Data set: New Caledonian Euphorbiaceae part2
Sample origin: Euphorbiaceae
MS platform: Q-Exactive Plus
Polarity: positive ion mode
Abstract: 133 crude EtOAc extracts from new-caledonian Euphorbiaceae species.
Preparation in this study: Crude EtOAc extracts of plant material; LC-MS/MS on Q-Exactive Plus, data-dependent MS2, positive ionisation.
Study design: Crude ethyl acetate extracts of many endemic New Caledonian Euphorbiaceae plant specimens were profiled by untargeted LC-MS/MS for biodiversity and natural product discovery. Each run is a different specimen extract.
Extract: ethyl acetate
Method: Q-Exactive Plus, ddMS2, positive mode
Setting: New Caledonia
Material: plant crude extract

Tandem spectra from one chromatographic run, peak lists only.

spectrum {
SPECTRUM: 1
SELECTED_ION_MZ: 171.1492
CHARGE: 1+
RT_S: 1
|mz|rel_int %|
|:---|:---|
|72.0450|73|
|83.0860|25|
|89.0713|100|
|171.1491|93|
}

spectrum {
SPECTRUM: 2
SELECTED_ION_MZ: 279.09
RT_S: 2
|mz|rel_int %|
|:---|:---|
|149.0233|100|
|212.1288|5|
|219.0591|4|
|279.0925|26|
}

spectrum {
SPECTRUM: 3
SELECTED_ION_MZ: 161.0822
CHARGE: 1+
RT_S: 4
|mz|rel_int %|
|:---|:---|
|54.0346|11|
|67.0298|7|
|68.0501|35|
|69.0452|10|
|79.0296|13|
|93.0452|62|
|95.0607|18|
|96.0449|22|
|111.0557|5|
|119.0603|17|
|120.0557|81|
|121.0639|31|
|134.0713|20|
|161.0822|100|
}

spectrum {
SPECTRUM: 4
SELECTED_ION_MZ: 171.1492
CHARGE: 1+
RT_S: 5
|mz|rel_int %|
|:---|:---|
|72.0451|62|
|83.0863|22|
|89.0715|100|
|98.0057|6|
|171.1495|91|
}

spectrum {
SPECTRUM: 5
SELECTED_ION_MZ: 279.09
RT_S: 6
|mz|rel_int %|
|:---|:---|
|57.0706|4|
|71.0862|4|
|149.0234|100|
|279.0934|25|
}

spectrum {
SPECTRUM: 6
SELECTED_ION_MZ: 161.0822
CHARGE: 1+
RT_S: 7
|mz|rel_int %|
|:---|:---|
|66.0344|6|
|68.0500|31|
|79.0298|12|
|92.0499|5|
|93.0452|51|
|95.0606|16|
|96.0448|26|
|105.0698|4|
|111.0560|5|
|119.0606|22|
|120.0557|68|
|121.0638|27|
|134.0714|22|
|161.0823|100|
}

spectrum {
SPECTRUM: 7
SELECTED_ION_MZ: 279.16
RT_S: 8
|mz|rel_int %|
|:---|:---|
|62.9084|5|
|149.0233|100|
|180.9491|6|
}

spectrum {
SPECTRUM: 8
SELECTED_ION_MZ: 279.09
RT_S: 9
|mz|rel_int %|
|:---|:---|
|71.0860|6|
|93.9447|4|
|115.0169|5|
|127.1500|4|
|137.9821|4|
|149.0234|100|
|177.9181|4|
|219.0561|6|
|219.7425|4|
|275.7558|5|
|279.0924|25|
}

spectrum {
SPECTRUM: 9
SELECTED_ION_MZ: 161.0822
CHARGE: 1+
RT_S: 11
|mz|rel_int %|
|:---|:---|
|54.0345|8|
|68.0500|27|
|69.0455|7|
|79.0296|8|
|93.0451|63|
|95.0608|19|
|96.0448|17|
|108.0556|6|
|111.0557|8|
|119.0606|24|
|120.0558|85|
|121.0637|33|
|134.0712|21|
|161.0824|100|
}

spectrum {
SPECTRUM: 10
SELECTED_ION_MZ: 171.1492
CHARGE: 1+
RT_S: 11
|mz|rel_int %|
|:---|:---|
|65.0629|40|
|72.0450|74|
|83.0859|13|
|89.0715|87|
|171.1491|100|
}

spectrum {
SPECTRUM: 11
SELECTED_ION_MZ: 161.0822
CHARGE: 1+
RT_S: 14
|mz|rel_int %|
|:---|:---|
|54.0345|9|
|67.0295|5|
|68.0500|35|
|79.0294|8|
|92.0497|8|
|93.0451|56|
|95.0608|19|
|96.0449|28|
|111.0557|6|
|119.0606|24|
|120.0558|88|
|121.0635|24|
|134.0711|19|
|161.0822|100|
}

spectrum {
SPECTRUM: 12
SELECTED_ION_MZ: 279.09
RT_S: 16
|mz|rel_int %|
|:---|:---|
|92.0061|5|
|149.0235|100|
|207.9563|5|
|279.0929|29|
}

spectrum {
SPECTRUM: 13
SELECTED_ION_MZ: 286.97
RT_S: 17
|mz|rel_int %|
|:---|:---|
|50.7436|6|
|60.7220|6|
|63.8782|27|
|63.8817|100|
|75.6447|5|
|75.9042|6|
|91.1270|6|
|96.7746|21|
|174.9615|7|
|219.3294|6|
}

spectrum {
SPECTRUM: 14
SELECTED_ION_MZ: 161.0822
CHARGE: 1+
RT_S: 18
|mz|rel_int %|
|:---|:---|
|54.0347|11|
|68.0501|40|
|69.0453|6|
|79.0295|8|
|81.0453|4|
|92.0498|7|
|93.0452|72|
|95.0607|18|
|96.0447|21|
|119.0605|19|
|120.0558|96|
|121.0637|29|
|134.0714|25|
|161.0822|100|
}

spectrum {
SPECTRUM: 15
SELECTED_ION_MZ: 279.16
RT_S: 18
|mz|rel_int %|
|:---|:---|
|71.0861|6|
|123.8387|4|
|149.0232|100|
}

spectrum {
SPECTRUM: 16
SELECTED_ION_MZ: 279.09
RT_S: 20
|mz|rel_int %|
|:---|:---|
|71.0860|6|
|131.9947|5|
|149.0235|100|
|219.0578|7|
|279.0925|37|
}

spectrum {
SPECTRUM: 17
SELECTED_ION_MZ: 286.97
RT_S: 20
|mz|rel_int %|
|:---|:---|
|51.6155|4|
|54.3910|5|
|58.3338|5|
|63.6748|5|
|63.8798|100|
|86.1152|5|
|96.7668|12|
|139.0065|7|
|174.9614|11|
|180.4385|6|
}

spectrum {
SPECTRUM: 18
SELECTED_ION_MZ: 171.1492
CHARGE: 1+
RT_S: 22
|mz|rel_int %|
|:---|:---|
|72.0450|95|
|83.0860|25|
|89.0715|100|
|142.0802|5|
|171.1494|88|
}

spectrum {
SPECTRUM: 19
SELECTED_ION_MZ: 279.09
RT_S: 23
|mz|rel_int %|
|:---|:---|
|71.0860|5|
|149.0233|100|
|166.0166|5|
|166.0312|5|
|197.9610|5|
|219.0565|5|
|279.0921|25|
}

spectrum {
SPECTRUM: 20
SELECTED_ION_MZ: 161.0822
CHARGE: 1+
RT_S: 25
|mz|rel_int %|
|:---|:---|
|54.0346|14|
|68.0501|34|
|69.0454|5|
|79.0297|5|
|93.0451|69|
|95.0608|19|
|96.0449|21|
|107.0609|7|
|111.0555|6|
|119.0605|17|
|120.0559|82|
|121.0636|28|
|134.0715|18|
|161.0822|100|
}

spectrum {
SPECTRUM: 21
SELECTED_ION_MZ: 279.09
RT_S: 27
|mz|rel_int %|
|:---|:---|
|71.0861|6|
|82.0863|4|
|149.0233|100|
|150.0281|4|
|200.8650|4|
|279.0929|25|
}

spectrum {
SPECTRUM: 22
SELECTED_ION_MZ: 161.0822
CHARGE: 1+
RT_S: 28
|mz|rel_int %|
|:---|:---|
|54.0345|13|
|68.0501|37|
|79.0297|14|
|92.0499|10|
|93.0452|67|
|95.0609|20|
|96.0448|23|
|107.0607|8|
|108.0561|8|
|119.0609|20|
|120.0558|74|
|121.0639|26|
|134.0714|13|
|161.0822|100|
}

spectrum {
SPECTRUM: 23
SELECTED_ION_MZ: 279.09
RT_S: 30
|mz|rel_int %|
|:---|:---|
|67.0202|4|
|71.0860|6|
|93.0219|4|
|149.0233|100|
|155.0177|5|
|195.9782|4|
|219.0576|5|
|279.0932|26|
}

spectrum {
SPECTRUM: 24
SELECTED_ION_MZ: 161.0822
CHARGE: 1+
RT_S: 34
|mz|rel_int %|
|:---|:---|
|54.0345|14|
|68.0501|31|
|69.0454|7|
|79.0296|13|
|93.0452|76|
|95.0610|15|
|96.0448|29|
|108.0559|8|
|111.0557|13|
|119.0605|27|
|120.0558|85|
|121.0637|34|
|134.0714|19|
|161.0822|100|
}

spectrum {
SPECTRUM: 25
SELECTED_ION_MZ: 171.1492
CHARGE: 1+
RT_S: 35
|mz|rel_int %|
|:---|:---|
|55.0551|5|
|72.0451|63|
|83.0859|22|
|89.0714|100|
|171.1493|72|
}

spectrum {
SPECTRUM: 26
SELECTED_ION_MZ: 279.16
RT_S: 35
|mz|rel_int %|
|:---|:---|
|61.0138|4|
|63.8833|83|
|71.0859|4|
|149.0234|100|
|173.8857|4|
|219.0574|6|
}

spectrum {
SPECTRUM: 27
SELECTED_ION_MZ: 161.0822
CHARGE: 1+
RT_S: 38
|mz|rel_int %|
|:---|:---|
|54.0346|12|
|68.0501|41|
|69.0453|6|
|79.0297|16|
|92.0499|5|
|93.0451|74|
|95.0609|18|
|96.0449|26|
|111.0559|6|
|119.0607|19|
|120.0558|78|
|121.0637|21|
|134.0715|20|
|161.0823|100|
}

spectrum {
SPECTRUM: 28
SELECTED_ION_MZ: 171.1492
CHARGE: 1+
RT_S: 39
|mz|rel_int %|
|:---|:---|
|72.0450|85|
|83.0860|15|
|89.0714|100|
|151.8094|6|
|171.1491|77|
}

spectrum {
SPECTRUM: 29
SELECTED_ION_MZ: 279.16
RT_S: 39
|mz|rel_int %|
|:---|:---|
|57.0704|5|
|65.4500|6|
|65.4536|16|
|91.2914|3|
|138.6693|4|
|149.0235|100|
|152.2542|4|
|185.4605|3|
|232.6598|3|
}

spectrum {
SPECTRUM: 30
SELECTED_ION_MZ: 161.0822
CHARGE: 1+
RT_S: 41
|mz|rel_int %|
|:---|:---|
|54.0345|7|
|67.0297|5|
|68.0501|42|
|79.0296|7|
|92.0499|12|
|93.0452|73|
|95.0608|18|
|96.0447|24|
|111.0557|13|
|119.0607|22|
|120.0559|100|
|121.0637|34|
|134.0714|19|
|161.0823|98|
}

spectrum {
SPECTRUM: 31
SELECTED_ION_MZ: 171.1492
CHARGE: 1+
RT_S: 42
|mz|rel_int %|
|:---|:---|
|56.0658|6|
|72.0449|83|
|83.0860|7|
|89.0714|100|
|171.1487|73|
}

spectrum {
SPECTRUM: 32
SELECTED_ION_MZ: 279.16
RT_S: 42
|mz|rel_int %|
|:---|:---|
|70.9673|4|
|149.0235|100|
|174.1447|4|
}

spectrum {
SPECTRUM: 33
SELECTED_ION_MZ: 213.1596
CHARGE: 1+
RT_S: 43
|mz|rel_int %|
|:---|:---|
|56.4858|5|
|58.4634|5|
|63.8818|100|
|88.0762|69|
|93.4753|6|
|95.4250|5|
|96.7747|18|
|101.0247|5|
|119.8132|5|
|131.6999|6|
|149.0122|5|
}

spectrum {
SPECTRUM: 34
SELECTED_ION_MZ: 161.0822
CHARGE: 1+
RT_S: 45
|mz|rel_int %|
|:---|:---|
|54.0346|15|
|67.0297|8|
|68.0501|33|
|79.0296|9|
|92.0498|10|
|93.0451|60|
|95.0607|16|
|96.0449|20|
|111.0554|9|
|119.0605|16|
|120.0559|82|
|121.0637|23|
|134.0714|18|
|161.0822|100|
}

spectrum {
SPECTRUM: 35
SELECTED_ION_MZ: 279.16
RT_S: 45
|mz|rel_int %|
|:---|:---|
|93.9021|4|
|149.0235|100|
|152.1109|5|
|153.1108|4|
|219.0576|9|
}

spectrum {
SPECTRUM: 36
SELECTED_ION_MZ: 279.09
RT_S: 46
|mz|rel_int %|
|:---|:---|
|52.9414|5|
|63.0417|4|
|149.0235|100|
|207.8987|5|
|219.0567|7|
}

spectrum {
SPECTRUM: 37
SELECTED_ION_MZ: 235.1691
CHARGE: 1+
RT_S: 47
|mz|rel_int %|
|:---|:---|
|57.0705|33|
|82.8833|16|
|179.1058|17|
|214.1841|18|
|235.1692|100|
}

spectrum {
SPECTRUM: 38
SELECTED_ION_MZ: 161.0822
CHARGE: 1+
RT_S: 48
|mz|rel_int %|
|:---|:---|
|54.0344|8|
|68.0502|28|
|69.0454|7|
|79.0296|8|
|92.0498|8|
|93.0451|66|
|95.0608|17|
|96.0449|25|
|119.0606|24|
|119.0859|7|
|120.0558|84|
|121.0636|39|
|134.0713|18|
|161.0823|100|
}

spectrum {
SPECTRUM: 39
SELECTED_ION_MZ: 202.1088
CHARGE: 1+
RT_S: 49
|mz|rel_int %|
|:---|:---|
|68.0501|2|
|79.0297|4|
|93.0452|6|
|102.0915|5|
|119.0604|3|
|120.0558|15|
|121.0638|4|
|134.0711|5|
|161.0821|100|
|162.0877|5|
|175.0978|3|
|179.0927|8|
|202.1087|15|
}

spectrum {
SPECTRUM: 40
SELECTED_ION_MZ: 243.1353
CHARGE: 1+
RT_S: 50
|mz|rel_int %|
|:---|:---|
|84.9602|70|
|113.9641|28|
|115.9642|34|
|116.9721|55|
|164.9686|20|
|191.8727|35|
|208.8835|43|
|209.8837|100|
|210.8834|71|
|228.8945|30|
|232.9000|24|
|233.8995|56|
|237.8787|47|
|238.8790|48|
}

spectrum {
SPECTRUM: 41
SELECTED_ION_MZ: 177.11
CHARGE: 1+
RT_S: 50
|mz|rel_int %|
|:---|:---|
|61.0114|18|
|79.0218|35|
|116.9722|10|
|118.9676|14|
|124.9366|9|
|128.9509|9|
|132.9610|66|
|133.9594|100|
|134.9563|9|
|148.9558|50|
|149.9542|11|
|150.9714|17|
|151.9697|12|
|153.9592|53|
}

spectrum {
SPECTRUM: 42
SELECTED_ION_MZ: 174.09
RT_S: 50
|mz|rel_int %|
|:---|:---|
|61.0113|100|
|72.9377|40|
|79.0219|62|
|90.9481|33|
|113.9639|30|
|118.9247|34|
|120.9408|83|
|123.9551|26|
|130.9666|24|
|132.9622|93|
|133.9593|42|
|148.9559|68|
|150.9510|30|
|150.9662|33|
}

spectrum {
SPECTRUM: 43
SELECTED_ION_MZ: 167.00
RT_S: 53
|mz|rel_int %|
|:---|:---|
|61.0113|27|
|78.0139|17|
|79.0217|47|
|90.9481|12|
|115.9641|13|
|116.9093|13|
|134.9198|73|
|139.0003|17|
|141.0162|15|
|142.9669|55|
|143.9668|14|
|150.9513|12|
|152.9303|18|
|157.0109|100|
}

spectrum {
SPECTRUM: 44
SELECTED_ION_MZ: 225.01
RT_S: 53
|mz|rel_int %|
|:---|:---|
|55.9351|9|
|61.0113|16|
|62.0191|100|
|71.9298|16|
|72.9377|8|
|90.9481|13|
|118.9247|10|
|134.9562|7|
|137.0118|18|
|146.9958|10|
|150.9509|10|
|165.0066|65|
|166.0074|7|
|183.0170|8|
}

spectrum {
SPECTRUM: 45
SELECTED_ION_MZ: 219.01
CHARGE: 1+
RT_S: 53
|mz|rel_int %|
|:---|:---|
|61.0113|27|
|63.0070|6|
|134.9561|57|
|150.9509|46|
|152.9666|24|
|157.0109|64|
|158.0143|14|
|159.0065|100|
|168.9615|9|
|174.9520|7|
|178.9458|13|
|192.9620|54|
|196.9554|8|
|219.0105|9|
}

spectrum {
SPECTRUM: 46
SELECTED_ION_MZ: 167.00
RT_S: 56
|mz|rel_int %|
|:---|:---|
|61.0113|29|
|78.0139|13|
|79.0217|34|
|88.9529|9|
|90.9481|9|
|116.9093|11|
|120.0808|8|
|134.9197|66|
|139.0002|21|
|141.0160|17|
|142.9669|52|
|143.9670|13|
|152.9303|17|
|157.0109|100|
}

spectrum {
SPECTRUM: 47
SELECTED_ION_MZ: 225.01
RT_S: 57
|mz|rel_int %|
|:---|:---|
|55.9351|12|
|61.0114|14|
|62.0191|100|
|64.0148|8|
|71.9299|18|
|72.9377|11|
|90.9481|12|
|105.9172|8|
|118.9248|9|
|137.0118|25|
|146.9960|14|
|155.0221|12|
|165.0065|93|
|183.0172|10|
}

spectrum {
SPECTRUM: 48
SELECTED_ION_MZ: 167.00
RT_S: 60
|mz|rel_int %|
|:---|:---|
|61.0113|24|
|78.0139|8|
|79.0217|24|
|88.9529|8|
|90.9482|7|
|116.9094|7|
|120.0809|6|
|134.9198|51|
|139.0002|19|
|141.0159|15|
|142.9669|38|
|143.9672|11|
|152.9305|11|
|157.0110|100|
}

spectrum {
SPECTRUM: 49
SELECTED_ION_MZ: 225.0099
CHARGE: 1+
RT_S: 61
|mz|rel_int %|
|:---|:---|
|55.9352|9|
|61.0114|13|
|62.0191|100|
|71.9298|16|
|72.9376|10|
|90.9481|13|
|118.9252|11|
|137.0116|30|
|146.9959|16|
|155.0218|14|
|165.0066|90|
|165.0545|6|
|166.0081|7|
|183.0175|10|
}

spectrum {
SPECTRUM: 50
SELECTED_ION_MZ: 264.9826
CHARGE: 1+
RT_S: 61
|mz|rel_int %|
|:---|:---|
|61.0113|46|
|79.0217|8|
|134.9563|4|
|142.9503|46|
|148.9717|36|
|150.9510|4|
|160.9719|5|
|186.9402|10|
|192.9616|100|
|193.9630|3|
|203.9304|8|
|204.9626|11|
|210.9723|34|
|222.9710|3|
}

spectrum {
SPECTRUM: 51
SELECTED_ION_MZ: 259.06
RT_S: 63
|mz|rel_int %|
|:---|:---|
|135.0440|17|
|157.0647|9|
|161.0594|22|
|163.0388|7|
|169.0647|9|
|185.0595|23|
|189.0545|23|
|197.0600|8|
|203.0701|10|
|213.0545|100|
|217.0497|16|
|231.0650|27|
|241.0495|17|
|259.0588|11|
}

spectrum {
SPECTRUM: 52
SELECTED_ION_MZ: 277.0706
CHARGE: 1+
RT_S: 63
|mz|rel_int %|
|:---|:---|
|55.0185|19|
|137.0234|20|
|161.0597|69|
|163.0390|46|
|185.0593|44|
|187.0386|38|
|189.0546|100|
|203.0698|26|
|205.0494|18|
|213.0545|76|
|217.0494|70|
|231.0651|71|
|235.0598|45|
|259.0600|21|
}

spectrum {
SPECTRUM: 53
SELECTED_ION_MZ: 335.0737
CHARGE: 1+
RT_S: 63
|mz|rel_int %|
|:---|:---|
|86.0343|5|
|163.0388|8|
|173.0598|5|
|189.0558|6|
|190.0866|14|
|217.0493|11|
|230.0804|54|
|232.0968|100|
|258.0760|71|
|335.0722|24|
}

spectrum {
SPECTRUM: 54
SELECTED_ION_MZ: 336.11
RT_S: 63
|mz|rel_int %|
|:---|:---|
|61.0114|5|
|122.0603|18|
|149.0595|5|
|163.0389|15|
|189.0540|12|
|190.0865|14|
|191.0709|5|
|204.1021|11|
|216.0648|5|
|217.0498|25|
|230.0811|68|
|232.0967|100|
|232.1183|5|
|258.0757|80|
}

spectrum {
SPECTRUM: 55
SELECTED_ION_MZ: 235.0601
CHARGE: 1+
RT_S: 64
|mz|rel_int %|
|:---|:---|
|57.0704|2|
|143.0492|17|
|147.0438|12|
|161.0596|65|
|163.0390|4|
|171.0434|10|
|175.0388|9|
|179.1069|2|
|189.0544|100|
|190.0571|8|
|217.0493|8|
|235.0601|6|
}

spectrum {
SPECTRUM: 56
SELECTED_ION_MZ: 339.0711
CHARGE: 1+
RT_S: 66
|mz|rel_int %|
|:---|:---|
|163.0388|33|
|203.0337|100|
|204.0371|5|
|205.0488|2|
|215.0332|5|
|229.0490|5|
|231.0291|11|
|261.0394|5|
|279.0490|4|
}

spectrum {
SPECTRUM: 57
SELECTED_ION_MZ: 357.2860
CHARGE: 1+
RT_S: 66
|mz|rel_int %|
|:---|:---|
|96.0811|13|
|113.1075|5|
|114.0915|92|
|131.1179|31|
|209.1647|24|
|226.1913|9|
|227.1752|100|
|228.1788|4|
|244.2017|54|
|245.2054|3|
|322.2483|11|
|339.2753|13|
|340.2586|31|
|357.2856|48|
}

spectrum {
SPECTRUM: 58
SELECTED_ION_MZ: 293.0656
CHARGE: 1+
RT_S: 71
|mz|rel_int %|
|:---|:---|
|85.0289|47|
|159.0439|85|
|187.0389|74|
|193.0494|48|
|195.0289|36|
|205.0493|41|
|215.0337|74|
|219.0650|100|
|221.0443|88|
|233.0442|27|
|247.0599|92|
|263.0544|53|
|275.0547|39|
|293.0654|28|
}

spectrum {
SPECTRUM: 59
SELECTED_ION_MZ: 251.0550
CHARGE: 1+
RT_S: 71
|mz|rel_int %|
|:---|:---|
|119.0493|7|
|145.0285|5|
|147.0440|13|
|149.0596|5|
|173.0234|8|
|175.0389|18|
|177.0546|36|
|190.0259|6|
|191.0338|25|
|205.0494|100|
|206.0533|7|
|219.0287|36|
|233.0443|73|
|234.0473|4|
}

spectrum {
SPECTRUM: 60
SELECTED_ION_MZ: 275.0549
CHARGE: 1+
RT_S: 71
|mz|rel_int %|
|:---|:---|
|159.0441|99|
|187.0389|91|
|191.0703|26|
|204.0417|37|
|205.0493|57|
|215.0340|45|
|216.0415|26|
|219.0652|92|
|229.0496|22|
|232.0365|35|
|233.0443|53|
|247.0601|51|
|260.0315|100|
|275.0548|81|
}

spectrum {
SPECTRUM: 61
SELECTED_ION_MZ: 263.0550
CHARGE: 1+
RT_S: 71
|mz|rel_int %|
|:---|:---|
|147.0441|23|
|175.0390|34|
|189.0546|12|
|193.0495|11|
|195.0288|100|
|202.0260|13|
|207.0653|15|
|217.0496|27|
|220.0367|10|
|227.0339|14|
|230.0209|19|
|235.0600|19|
|245.0443|43|
|263.0547|11|
}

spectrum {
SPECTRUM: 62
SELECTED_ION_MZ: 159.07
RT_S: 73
|mz|rel_int %|
|:---|:---|
|55.9351|82|
|57.0342|29|
|72.9377|15|
|88.9688|15|
|90.9481|18|
|97.0080|16|
|106.9922|45|
|107.9507|17|
|114.9718|13|
|125.0026|38|
|128.9508|100|
|135.9453|50|
|146.9613|25|
|153.9559|15|
}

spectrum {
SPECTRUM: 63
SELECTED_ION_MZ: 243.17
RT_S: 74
|mz|rel_int %|
|:---|:---|
|84.9601|2|
|85.0653|39|
|113.0600|28|
|114.0915|100|
|115.0948|4|
|131.1180|13|
|140.0466|5|
|155.0701|3|
|181.0494|5|
|208.1331|3|
}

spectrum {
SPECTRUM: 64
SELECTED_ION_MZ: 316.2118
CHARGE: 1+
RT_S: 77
|mz|rel_int %|
|:---|:---|
|57.0704|3|
|84.0812|3|
|85.0651|11|
|99.0444|2|
|102.0917|7|
|115.0393|6|
|123.1170|6|
|144.0652|2|
|159.0650|26|
|176.0918|27|
|216.1229|100|
|217.1266|5|
|316.2102|17|
}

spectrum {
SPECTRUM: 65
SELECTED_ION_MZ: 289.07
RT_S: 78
|mz|rel_int %|
|:---|:---|
|64.0617|4|
|123.0442|100|
|124.0473|2|
|135.0440|2|
|139.0389|30|
|145.0287|4|
|151.0391|4|
|159.0438|3|
|163.0388|38|
|187.0388|5|
|197.0589|2|
|205.0493|8|
|245.0442|6|
}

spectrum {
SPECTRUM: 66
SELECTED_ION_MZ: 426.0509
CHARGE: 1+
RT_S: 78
|mz|rel_int %|
|:---|:---|
|163.0384|5|
|217.9890|4|
|223.9765|45|
|237.9557|63|
|241.9864|23|
|246.9926|100|
|247.9964|5|
|265.0032|12|
|301.9846|4|
|314.9948|24|
|316.0011|12|
|334.0138|9|
|343.9974|88|
|345.0017|5|
}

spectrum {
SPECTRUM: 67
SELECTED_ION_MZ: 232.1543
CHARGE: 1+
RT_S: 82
|mz|rel_int %|
|:---|:---|
|55.0549|5|
|69.0706|3|
|83.0496|3|
|96.0812|4|
|97.0649|2|
|101.0601|5|
|114.0916|100|
|115.0757|4|
|115.0948|4|
|132.1019|18|
|214.1436|26|
|215.1462|2|
}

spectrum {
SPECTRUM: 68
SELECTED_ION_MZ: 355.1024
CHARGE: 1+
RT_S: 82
|mz|rel_int %|
|:---|:---|
|61.9336|3|
|103.0395|15|
|133.0284|3|
|193.0496|100|
|194.0537|4|
}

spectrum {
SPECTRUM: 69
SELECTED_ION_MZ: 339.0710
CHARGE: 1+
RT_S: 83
|mz|rel_int %|
|:---|:---|
|116.8686|5|
|163.0388|90|
|203.0337|100|
|204.0373|6|
|205.0505|5|
|231.0283|6|
}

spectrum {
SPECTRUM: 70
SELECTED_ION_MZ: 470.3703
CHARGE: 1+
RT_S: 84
|mz|rel_int %|
|:---|:---|
|96.0811|24|
|114.0916|100|
|131.1180|20|
|209.1649|36|
|226.1912|17|
|227.1752|85|
|228.1594|13|
|244.2018|41|
|322.2488|30|
|340.2588|38|
|357.2857|45|
|452.3592|18|
|453.3434|21|
|470.3700|41|
}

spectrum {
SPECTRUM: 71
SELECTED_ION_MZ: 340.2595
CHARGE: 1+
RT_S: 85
|mz|rel_int %|
|:---|:---|
|69.0704|15|
|96.0811|78|
|97.0648|7|
|113.1077|32|
|114.0915|100|
|150.9510|3|
|209.1647|94|
|210.1674|5|
|226.1912|9|
|227.1752|51|
|228.1588|11|
|228.1779|3|
|322.2483|29|
|340.2585|58|
}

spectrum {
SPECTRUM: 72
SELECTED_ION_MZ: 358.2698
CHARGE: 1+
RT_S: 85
|mz|rel_int %|
|:---|:---|
|96.0811|8|
|114.0915|100|
|115.0949|2|
|131.1178|6|
|132.1019|8|
|209.1644|8|
|227.1752|36|
|228.1592|49|
|229.1622|2|
|245.1859|22|
|322.2497|3|
|340.2598|9|
|341.2420|11|
|358.2694|15|
}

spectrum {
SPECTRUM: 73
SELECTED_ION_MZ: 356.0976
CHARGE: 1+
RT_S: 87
|mz|rel_int %|
|:---|:---|
|103.0394|5|
|163.0398|9|
|177.0184|9|
|203.0339|100|
|204.0381|5|
|205.0496|6|
|231.0290|19|
|233.0452|15|
|236.1530|3|
|252.8405|4|
|261.0396|6|
|279.0487|6|
|291.0511|4|
|347.2229|4|
}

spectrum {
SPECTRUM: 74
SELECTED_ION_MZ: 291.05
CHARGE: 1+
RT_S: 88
|mz|rel_int %|
|:---|:---|
|79.0217|2|
|123.0441|10|
|139.0390|15|
|147.0437|3|
|203.0338|100|
|204.0365|3|
|207.0643|2|
|229.0493|17|
|231.0286|94|
|232.0320|3|
}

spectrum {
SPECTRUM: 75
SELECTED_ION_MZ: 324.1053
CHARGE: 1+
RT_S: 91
|mz|rel_int %|
|:---|:---|
|61.0112|6|
|79.0218|6|
|114.0915|6|
|131.1170|4|
|152.1065|10|
|163.0385|6|
|194.1175|9|
|228.9282|26|
|245.9307|19|
|246.9384|24|
|263.2368|4|
|263.9418|18|
|324.1054|100|
}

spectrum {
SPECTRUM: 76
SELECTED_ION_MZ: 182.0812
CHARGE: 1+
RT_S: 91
|mz|rel_int %|
|:---|:---|
|79.0547|10|
|81.0704|23|
|84.9601|13|
|108.0810|41|
|113.9639|11|
|125.0598|31|
|126.0551|27|
|126.0915|22|
|136.0757|82|
|154.0862|30|
|155.9745|13|
|159.0068|10|
|164.0704|100|
|182.0811|85|
}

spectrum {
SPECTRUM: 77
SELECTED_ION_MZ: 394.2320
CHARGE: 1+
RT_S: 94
|mz|rel_int %|
|:---|:---|
|78.0583|1|
|84.9526|1|
|101.1126|1|
|147.0442|1|
|149.0242|1|
|186.0896|1|
|221.0801|1|
|249.1043|1|
|256.9005|1|
|266.1835|30|
|266.2119|1|
|274.9114|1|
|376.2179|1|
|394.2314|100|
}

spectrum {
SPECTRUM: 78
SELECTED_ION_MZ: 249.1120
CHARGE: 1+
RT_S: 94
|mz|rel_int %|
|:---|:---|
|129.0703|28|
|131.0857|39|
|157.0647|15|
|159.0803|82|
|161.0960|21|
|170.9139|24|
|171.0802|24|
|187.0751|62|
|188.9248|36|
|189.0910|31|
|204.0781|31|
|216.0779|15|
|231.1017|21|
|249.1119|100|
}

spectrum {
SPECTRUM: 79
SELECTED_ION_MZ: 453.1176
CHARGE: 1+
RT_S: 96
|mz|rel_int %|
|:---|:---|
|123.0442|52|
|137.0233|39|
|147.0439|9|
|163.0390|20|
|165.0539|5|
|179.0692|3|
|191.0336|100|
|192.0381|4|
|207.0652|13|
|259.0598|12|
|271.0604|7|
|301.0709|12|
|313.0690|4|
|435.2162|4|
}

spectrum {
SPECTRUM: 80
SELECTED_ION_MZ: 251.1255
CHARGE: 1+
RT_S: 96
|mz|rel_int %|
|:---|:---|
|60.9136|5|
|84.9002|5|
|188.9268|6|
|251.1252|100|
}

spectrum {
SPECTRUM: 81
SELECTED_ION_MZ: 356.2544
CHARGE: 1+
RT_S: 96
|mz|rel_int %|
|:---|:---|
|85.0652|9|
|96.0812|7|
|113.0598|9|
|113.1076|3|
|114.0915|100|
|115.0949|2|
|131.1178|10|
|190.1225|4|
|207.1493|2|
|208.1329|17|
|227.1751|11|
|228.1591|2|
|244.2019|5|
}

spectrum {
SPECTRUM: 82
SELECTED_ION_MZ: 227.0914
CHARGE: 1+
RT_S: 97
|mz|rel_int %|
|:---|:---|
|55.0185|3|
|73.0290|37|
|114.0917|7|
|123.0442|10|
|139.0088|3|
|140.0467|47|
|155.0703|41|
|167.0031|12|
|167.0705|3|
|181.0493|100|
|181.0854|3|
|182.0534|4|
|203.9387|3|
|209.0808|15|
}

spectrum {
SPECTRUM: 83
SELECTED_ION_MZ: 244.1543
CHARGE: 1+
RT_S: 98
|mz|rel_int %|
|:---|:---|
|85.0653|77|
|113.0599|46|
|114.0915|100|
|115.0950|4|
|132.1019|16|
|166.9954|2|
|185.0056|3|
}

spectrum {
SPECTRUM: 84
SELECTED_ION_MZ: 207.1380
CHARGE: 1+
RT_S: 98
|mz|rel_int %|
|:---|:---|
|67.0548|13|
|95.0859|100|
|105.0701|13|
|107.0858|20|
|119.0493|13|
|119.0858|24|
|121.1016|18|
|123.0806|64|
|147.1168|16|
|149.0961|61|
|161.1325|22|
|184.9690|25|
|189.1273|26|
|207.1378|27|
}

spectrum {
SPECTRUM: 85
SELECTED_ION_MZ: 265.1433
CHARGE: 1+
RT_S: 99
|mz|rel_int %|
|:---|:---|
|69.0341|36|
|95.0495|51|
|119.0857|68|
|121.0648|41|
|135.0804|81|
|145.1010|35|
|147.0806|42|
|159.0804|44|
|159.1170|47|
|161.0961|50|
|165.0911|36|
|175.0751|100|
|175.1115|48|
|187.1115|43|
}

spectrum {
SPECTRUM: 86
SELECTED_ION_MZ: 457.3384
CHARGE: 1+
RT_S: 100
|mz|rel_int %|
|:---|:---|
|63.9535|5|
|63.9572|14|
|96.0811|10|
|114.0915|100|
|131.1179|12|
|209.1649|8|
|227.1751|39|
|228.1592|21|
|244.2025|13|
|327.2273|7|
|340.2596|12|
|357.2838|9|
|439.3286|12|
|440.3140|6|
}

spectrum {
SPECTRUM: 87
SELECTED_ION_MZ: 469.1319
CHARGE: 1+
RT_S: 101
|mz|rel_int %|
|:---|:---|
|73.0286|3|
|175.0367|14|
|185.0422|5|
|229.0677|9|
|317.0840|88|
|318.0878|7|
|337.0892|14|
|437.1042|5|
|469.1313|100|
}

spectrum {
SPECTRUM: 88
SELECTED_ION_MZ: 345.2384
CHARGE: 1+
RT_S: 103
|mz|rel_int %|
|:---|:---|
|55.0549|3|
|69.0704|3|
|96.0810|6|
|101.0600|2|
|114.0916|100|
|115.0758|3|
|115.0952|3|
|132.1019|16|
|195.1495|3|
|227.1750|8|
|228.1593|51|
|229.1626|3|
|245.1859|12|
|327.2277|20|
}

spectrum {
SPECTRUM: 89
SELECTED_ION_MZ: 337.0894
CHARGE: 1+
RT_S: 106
|mz|rel_int %|
|:---|:---|
|124.9719|5|
|143.0956|6|
|153.1306|5|
|156.8236|5|
|163.0387|29|
|175.0361|56|
|185.0418|45|
|225.8847|9|
|337.0885|100|
}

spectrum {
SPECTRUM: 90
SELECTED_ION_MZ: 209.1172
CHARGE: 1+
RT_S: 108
|mz|rel_int %|
|:---|:---|
|71.0498|15|
|79.0547|15|
|93.0702|16|
|107.0858|26|
|121.0650|22|
|121.1014|23|
|131.0856|61|
|145.1013|40|
|149.0961|100|
|163.1117|30|
|165.0911|14|
|191.1065|54|
|203.9383|26|
|209.1171|41|
}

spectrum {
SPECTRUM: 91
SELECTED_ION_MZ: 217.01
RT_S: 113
|mz|rel_int %|
|:---|:---|
|61.0113|12|
|64.8990|3|
|114.0916|20|
|115.0950|20|
|139.0004|7|
|157.0110|100|
|174.9852|3|
|199.0041|3|
}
